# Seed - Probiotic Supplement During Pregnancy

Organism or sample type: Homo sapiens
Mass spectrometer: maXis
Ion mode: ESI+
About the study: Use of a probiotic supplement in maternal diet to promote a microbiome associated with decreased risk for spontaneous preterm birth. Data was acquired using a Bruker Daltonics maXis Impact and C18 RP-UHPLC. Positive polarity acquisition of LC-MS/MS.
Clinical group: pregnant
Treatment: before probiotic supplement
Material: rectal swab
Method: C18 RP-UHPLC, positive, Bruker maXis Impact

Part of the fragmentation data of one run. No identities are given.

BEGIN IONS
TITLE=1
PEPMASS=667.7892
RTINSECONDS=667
667.789 100
667.454 90
668.123 60
666.784 3
667.115 3
667.605 1
END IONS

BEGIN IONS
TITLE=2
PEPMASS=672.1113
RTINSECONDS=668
668.458 100
668.791 85
669.125 50
672.114 19
668.123 17
667.789 12
669.458 11
END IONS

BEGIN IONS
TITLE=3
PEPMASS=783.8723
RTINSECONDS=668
783.874 100
667.792 18
782.191 13
781.185 11
667.457 10
668.466 7
668.125 6
764.862 5
337.107 5
764.526 4
781.519 4
764.197 4
115.966 3
END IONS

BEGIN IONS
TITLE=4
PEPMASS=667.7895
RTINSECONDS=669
667.789 100
667.455 91
668.124 61
667.119 2
666.785 1
END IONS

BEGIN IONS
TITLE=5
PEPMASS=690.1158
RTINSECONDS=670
667.789 100
667.455 85
668.124 48
668.457 24
686.463 13
686.797 11
668.792 9
687.140 8
687.461 6
END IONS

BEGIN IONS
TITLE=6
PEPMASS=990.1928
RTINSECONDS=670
990.191 100
667.796 3
197.092 3
667.449 3
337.106 2
END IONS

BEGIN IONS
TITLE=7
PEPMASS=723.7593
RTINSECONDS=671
685.437 100
686.440 35
667.789 25
667.455 24
668.126 12
687.444 6
668.456 5
END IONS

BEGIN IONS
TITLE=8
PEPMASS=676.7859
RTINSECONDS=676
676.787 100
365.137 50
337.105 22
366.141 6
338.113 5
437.283 4
496.331 4
175.133 4
466.803 4
226.951 3
621.420 3
216.924 3
661.798 3
408.264 3
END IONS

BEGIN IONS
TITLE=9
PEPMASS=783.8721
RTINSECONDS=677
783.874 100
667.788 5
782.192 4
781.192 4
668.125 4
667.458 3
226.950 2
764.208 2
764.527 2
668.466 2
158.963 2
END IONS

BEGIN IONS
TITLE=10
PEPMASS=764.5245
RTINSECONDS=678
764.526 100
668.125 17
667.454 14
667.784 8
668.463 6
687.137 6
337.107 5
265.961 5
686.465 5
END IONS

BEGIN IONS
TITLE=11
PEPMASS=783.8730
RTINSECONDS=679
783.872 100
667.453 3
668.133 2
667.794 2
676.775 2
781.854 2
780.859 1
781.535 1
782.200 1
90.974 1
END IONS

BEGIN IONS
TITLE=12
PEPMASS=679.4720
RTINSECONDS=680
677.121 100
676.786 75
677.455 70
365.138 42
677.793 21
337.105 20
366.138 8
661.786 7
661.451 6
409.272 4
END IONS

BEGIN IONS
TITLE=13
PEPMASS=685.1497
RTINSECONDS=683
667.786 100
667.457 43
447.298 23
226.952 22
668.460 21
682.203 19
216.922 19
337.102 19
186.123 18
668.115 17
389.251 17
643.002 15
64.979 14
445.271 14
END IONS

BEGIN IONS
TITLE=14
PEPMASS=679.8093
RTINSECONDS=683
677.122 100
676.785 82
677.454 63
365.137 53
337.106 36
677.790 30
380.247 16
467.308 15
409.268 15
438.289 14
366.142 13
525.356 13
117.090 11
496.329 10
END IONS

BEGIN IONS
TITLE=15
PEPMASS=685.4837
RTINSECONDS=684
667.456 100
667.788 84
438.291 62
668.126 43
467.308 38
409.271 35
467.811 30
158.961 28
496.329 28
679.473 23
313.199 22
437.283 22
683.770 22
682.806 21
END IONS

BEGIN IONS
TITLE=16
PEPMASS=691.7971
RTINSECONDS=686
688.140 100
688.478 63
691.795 63
687.806 35
688.810 22
667.457 16
667.796 13
668.117 12
226.951 12
687.489 9
158.967 8
689.148 6
216.923 5
END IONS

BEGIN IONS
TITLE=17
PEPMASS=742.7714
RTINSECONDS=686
687.138 100
686.801 72
687.469 60
687.801 22
265.966 12
691.463 9
724.252 8
226.958 7
688.134 7
129.992 6
365.135 5
END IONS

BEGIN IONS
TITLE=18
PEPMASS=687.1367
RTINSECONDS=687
687.137 100
685.441 1
END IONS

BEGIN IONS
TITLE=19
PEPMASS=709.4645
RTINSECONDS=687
687.135 100
686.801 78
687.469 62
687.806 26
365.137 16
688.139 7
707.162 7
366.137 5
END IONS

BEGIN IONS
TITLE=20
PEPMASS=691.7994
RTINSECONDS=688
688.138 100
688.471 64
691.795 60
688.802 41
687.808 22
667.461 13
668.120 9
687.471 9
226.950 9
667.789 7
689.147 5
129.985 5
687.142 4
END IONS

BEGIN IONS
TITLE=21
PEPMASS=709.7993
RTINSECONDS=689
687.136 100
686.805 88
687.469 66
687.806 31
688.136 13
365.138 11
688.477 5
366.138 4
707.164 4
708.175 4
END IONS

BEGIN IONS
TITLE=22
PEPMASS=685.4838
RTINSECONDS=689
467.313 100
409.269 83
438.291 67
681.563 62
679.463 61
583.893 58
226.954 52
667.461 49
447.300 48
496.326 44
563.370 43
682.252 41
554.377 39
END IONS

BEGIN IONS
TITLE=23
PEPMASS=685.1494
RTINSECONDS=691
447.295 100
505.330 80
554.367 60
679.461 56
467.310 55
389.252 44
612.417 43
621.419 41
525.355 40
380.248 38
409.262 37
563.378 34
438.291 33
390.253 32
END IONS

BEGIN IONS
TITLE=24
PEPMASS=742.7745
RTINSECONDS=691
687.135 100
686.800 91
687.471 74
687.808 27
688.133 14
226.957 10
158.962 5
218.922 5
265.965 4
132.988 4
739.493 4
END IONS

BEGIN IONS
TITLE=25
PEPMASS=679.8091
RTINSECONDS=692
365.137 100
409.269 84
438.289 82
467.311 79
496.332 75
447.296 64
438.788 61
525.353 55
389.253 52
117.091 51
380.247 51
337.103 45
409.768 41
496.833 39
END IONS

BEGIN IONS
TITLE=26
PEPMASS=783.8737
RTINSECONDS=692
783.874 100
687.138 3
686.799 2
687.810 2
782.195 2
226.954 2
781.183 2
687.477 2
158.967 1
730.149 1
265.965 1
688.136 1
780.073 1
200.952 1
END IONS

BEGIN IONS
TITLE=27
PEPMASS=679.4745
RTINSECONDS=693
365.135 100
409.266 82
467.309 81
438.289 73
380.247 68
337.105 66
389.253 61
409.769 57
496.329 55
467.811 52
447.294 51
351.223 47
117.092 42
525.346 39
END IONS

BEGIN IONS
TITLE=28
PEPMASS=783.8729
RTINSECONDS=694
783.873 100
686.802 6
687.138 4
226.951 3
687.474 2
781.190 1
365.139 1
496.331 1
687.802 1
337.103 1
782.201 1
158.966 1
688.144 1
782.285 1
END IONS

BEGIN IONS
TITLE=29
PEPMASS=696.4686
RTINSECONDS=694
696.470 100
226.952 24
158.964 11
681.463 9
680.789 9
216.924 8
693.126 7
681.129 7
337.110 6
218.919 5
90.978 4
END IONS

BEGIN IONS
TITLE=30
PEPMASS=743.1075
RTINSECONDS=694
687.136 100
686.803 94
687.470 73
687.811 43
688.132 19
265.962 8
226.952 7
158.965 7
129.985 5
337.106 5
724.494 5
216.923 4
END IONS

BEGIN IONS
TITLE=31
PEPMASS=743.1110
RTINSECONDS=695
687.134 100
686.803 81
687.473 56
687.801 29
688.135 13
226.952 6
265.960 5
216.922 5
129.987 4
END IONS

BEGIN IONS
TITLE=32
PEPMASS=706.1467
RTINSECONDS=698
706.148 100
687.136 71
686.803 66
687.470 39
687.804 20
365.136 12
226.952 7
688.143 4
688.471 3
END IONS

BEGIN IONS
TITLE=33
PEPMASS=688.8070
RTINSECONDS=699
687.136 100
686.802 86
END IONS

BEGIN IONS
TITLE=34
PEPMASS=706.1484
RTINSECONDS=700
706.147 100
686.802 42
687.135 42
687.469 28
687.805 10
365.134 9
226.950 4
688.141 3
158.964 2
366.138 2
END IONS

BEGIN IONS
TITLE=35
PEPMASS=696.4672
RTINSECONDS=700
696.469 100
226.951 10
681.135 6
337.104 5
350.219 4
216.921 4
158.966 4
445.286 4
680.797 4
583.901 3
409.776 3
129.986 2
656.963 2
90.977 2
END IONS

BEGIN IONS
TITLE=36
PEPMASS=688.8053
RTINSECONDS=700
687.136 100
686.802 85
END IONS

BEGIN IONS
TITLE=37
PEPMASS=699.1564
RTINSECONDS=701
696.469 100
696.133 83
696.803 60
697.137 33
226.952 13
467.310 9
158.964 7
681.130 5
697.482 5
680.798 5
216.924 4
90.980 4
389.254 4
409.267 4
END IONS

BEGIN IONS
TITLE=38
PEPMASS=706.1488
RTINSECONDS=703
706.149 100
686.801 13
687.139 12
687.471 7
365.135 4
687.808 3
226.952 2
688.140 2
158.966 2
366.137 1
90.977 1
337.114 1
467.308 1
200.952 1
END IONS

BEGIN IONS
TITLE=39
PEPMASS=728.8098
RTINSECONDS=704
706.485 100
706.149 69
706.818 51
707.154 30
685.440 23
705.809 18
226.952 16
687.457 12
158.964 10
707.482 10
705.484 8
707.834 7
725.488 7
686.800 6
END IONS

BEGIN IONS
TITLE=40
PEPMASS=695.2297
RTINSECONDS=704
695.227 100
226.951 61
409.268 53
681.134 34
496.327 26
525.349 26
525.850 25
216.922 24
467.310 24
158.966 24
447.295 24
157.103 23
681.472 22
691.795 21
END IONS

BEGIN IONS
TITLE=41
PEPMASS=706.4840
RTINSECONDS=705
706.484 100
687.135 6
686.802 5
687.472 3
365.136 3
226.952 1
687.802 1
265.960 1
158.964 1
366.141 1
END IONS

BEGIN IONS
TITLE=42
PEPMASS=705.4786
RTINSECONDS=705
705.478 100
686.805 21
687.470 19
687.138 18
365.133 14
226.951 11
467.305 5
265.962 4
688.138 4
687.808 4
447.294 3
366.141 3
216.920 3
129.986 3
END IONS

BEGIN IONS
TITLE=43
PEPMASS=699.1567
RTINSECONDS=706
696.467 100
696.802 70
696.136 68
226.952 29
697.135 27
496.330 25
389.252 18
554.372 18
380.251 17
525.352 16
409.766 13
438.293 12
409.268 12
467.811 11
END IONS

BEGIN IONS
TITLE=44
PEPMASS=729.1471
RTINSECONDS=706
706.484 100
706.151 87
706.816 77
707.153 37
705.808 12
705.481 12
685.440 11
687.460 9
158.963 9
687.141 8
226.949 6
686.442 6
686.806 5
216.922 5
END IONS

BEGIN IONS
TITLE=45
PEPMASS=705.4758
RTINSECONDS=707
705.477 100
365.136 22
226.951 21
686.808 19
687.474 12
687.132 11
158.964 10
337.105 8
265.963 5
90.975 4
366.143 3
447.295 3
389.259 3
525.358 3
END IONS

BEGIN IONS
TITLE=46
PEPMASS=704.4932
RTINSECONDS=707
226.950 100
365.135 73
686.799 67
687.138 56
687.471 36
265.963 32
467.312 25
129.988 21
701.580 19
447.296 19
679.457 17
702.793 16
380.248 16
366.144 16
END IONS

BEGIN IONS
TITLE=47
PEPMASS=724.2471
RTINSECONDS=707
706.145 100
706.485 78
706.815 43
724.248 22
685.439 15
707.153 14
158.964 13
226.951 12
216.924 10
707.484 7
265.965 5
705.812 4
129.987 4
END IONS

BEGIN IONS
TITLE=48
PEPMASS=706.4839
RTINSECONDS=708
706.484 100
365.136 1
686.802 1
687.139 1
226.952 1
687.473 1
END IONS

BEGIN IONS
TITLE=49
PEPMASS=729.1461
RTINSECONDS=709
706.481 100
706.149 90
706.817 67
707.151 29
226.951 6
707.487 6
685.440 5
265.963 5
705.806 5
END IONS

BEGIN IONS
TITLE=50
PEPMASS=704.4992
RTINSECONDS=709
226.952 100
365.139 69
686.802 45
438.290 36
679.460 27
409.261 27
158.965 27
701.488 26
129.987 26
687.139 26
362.927 25
467.813 22
563.381 22
525.342 20
END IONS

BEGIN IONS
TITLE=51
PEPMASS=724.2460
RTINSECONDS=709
706.149 100
706.483 96
706.821 40
707.151 18
724.248 17
226.952 12
685.435 11
158.966 10
705.480 8
707.486 7
265.962 5
705.813 5
END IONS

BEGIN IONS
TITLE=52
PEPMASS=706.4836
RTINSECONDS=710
706.484 100
365.135 1
686.801 1
687.139 1
END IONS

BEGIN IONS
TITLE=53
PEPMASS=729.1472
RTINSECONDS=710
706.482 100
706.149 98
706.817 70
707.154 34
707.481 12
685.436 6
226.951 5
725.489 4
707.821 4
END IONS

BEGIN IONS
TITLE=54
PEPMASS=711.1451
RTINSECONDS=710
707.489 100
707.822 58
711.141 36
708.156 24
707.158 21
687.135 13
709.493 9
686.807 9
706.823 8
706.478 7
709.170 7
708.495 7
687.471 6
226.951 4
END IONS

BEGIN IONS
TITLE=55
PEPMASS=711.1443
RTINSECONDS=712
707.486 100
707.822 45
711.144 27
707.150 24
708.160 21
706.820 9
686.805 9
687.140 9
708.490 7
687.472 7
709.491 5
365.138 5
END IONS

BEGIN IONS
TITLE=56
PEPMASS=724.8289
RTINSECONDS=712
706.485 100
706.150 82
706.820 54
724.824 23
707.151 23
226.951 7
707.483 6
685.434 5
707.815 4
END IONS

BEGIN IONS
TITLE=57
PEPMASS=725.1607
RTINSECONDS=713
706.150 100
706.484 96
706.816 58
725.159 24
707.150 23
707.491 7
226.954 5
216.922 4
END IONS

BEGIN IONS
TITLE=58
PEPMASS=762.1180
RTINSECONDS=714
706.483 100
706.153 89
706.824 58
707.157 31
226.951 13
158.965 10
707.815 9
707.486 8
265.965 4
END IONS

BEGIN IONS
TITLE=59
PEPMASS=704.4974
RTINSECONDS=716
226.952 100
365.137 67
525.351 39
409.263 35
467.310 32
438.287 29
90.977 27
447.298 26
265.963 21
496.329 21
679.461 19
701.463 18
467.817 17
175.130 17
END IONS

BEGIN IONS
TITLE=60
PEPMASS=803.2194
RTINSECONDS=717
803.221 100
706.151 33
226.952 23
706.812 17
783.548 16
706.489 14
783.878 11
265.961 8
784.555 6
337.105 4
END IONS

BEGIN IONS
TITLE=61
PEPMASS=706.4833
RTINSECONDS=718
706.483 100
365.134 1
END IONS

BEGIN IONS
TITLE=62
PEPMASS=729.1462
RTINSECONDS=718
706.483 100
706.149 71
706.817 66
707.153 25
725.493 16
725.826 14
707.487 11
726.168 9
END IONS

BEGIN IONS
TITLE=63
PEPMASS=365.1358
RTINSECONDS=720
365.136 100
90.976 46
158.963 22
129.986 7
226.956 6
243.098 5
END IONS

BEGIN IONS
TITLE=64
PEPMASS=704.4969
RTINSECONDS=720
365.136 100
226.952 95
496.832 72
447.292 66
158.965 59
525.349 58
438.288 57
563.380 54
380.247 49
467.311 47
701.250 45
117.090 45
409.268 45
701.817 44
END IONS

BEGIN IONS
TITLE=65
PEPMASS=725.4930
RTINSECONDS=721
706.148 100
706.484 85
725.493 65
706.817 57
707.150 30
707.488 6
226.952 6
723.993 5
END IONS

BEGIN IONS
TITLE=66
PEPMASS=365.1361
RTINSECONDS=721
365.136 100
90.976 31
158.962 12
243.102 6
80.950 6
161.021 6
END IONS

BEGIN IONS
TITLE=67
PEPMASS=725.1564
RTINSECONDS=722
706.481 100
706.147 88
725.159 74
706.815 63
707.152 20
707.485 8
216.921 6
226.951 6
END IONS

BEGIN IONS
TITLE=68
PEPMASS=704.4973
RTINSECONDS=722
365.136 100
226.952 43
701.476 37
701.156 27
621.426 21
496.328 21
438.286 21
389.249 20
158.963 19
409.773 19
563.365 18
117.089 18
583.403 17
700.928 17
END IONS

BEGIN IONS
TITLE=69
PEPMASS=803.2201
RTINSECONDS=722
803.219 100
706.485 13
226.951 12
706.814 11
706.148 8
158.965 6
783.552 4
117.957 3
707.156 3
129.988 3
255.932 3
END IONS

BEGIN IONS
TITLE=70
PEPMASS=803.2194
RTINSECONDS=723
803.220 100
706.150 9
706.483 9
706.813 8
783.873 6
226.955 5
783.535 4
158.965 4
784.205 3
707.152 3
218.919 3
784.550 3
END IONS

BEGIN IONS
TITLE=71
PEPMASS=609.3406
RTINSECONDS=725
609.340 100
607.326 40
216.924 12
80.948 10
129.988 7
200.952 7
82.946 6
218.917 6
90.975 5
END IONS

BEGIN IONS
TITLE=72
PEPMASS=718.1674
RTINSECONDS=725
715.814 100
716.152 68
715.481 61
716.493 26
437.278 13
216.923 11
554.366 10
226.954 10
700.140 10
218.918 9
700.818 8
438.787 7
700.488 6
524.341 6
END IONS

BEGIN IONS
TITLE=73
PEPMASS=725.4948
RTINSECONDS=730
725.495 100
706.479 25
706.150 20
706.818 15
707.150 5
216.923 4
723.993 4
226.955 3
707.478 3
158.963 2
200.950 2
218.918 2
265.957 2
392.795 2
END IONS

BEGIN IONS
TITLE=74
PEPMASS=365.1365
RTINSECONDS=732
90.977 100
158.963 82
226.951 51
365.134 9
184.888 4
END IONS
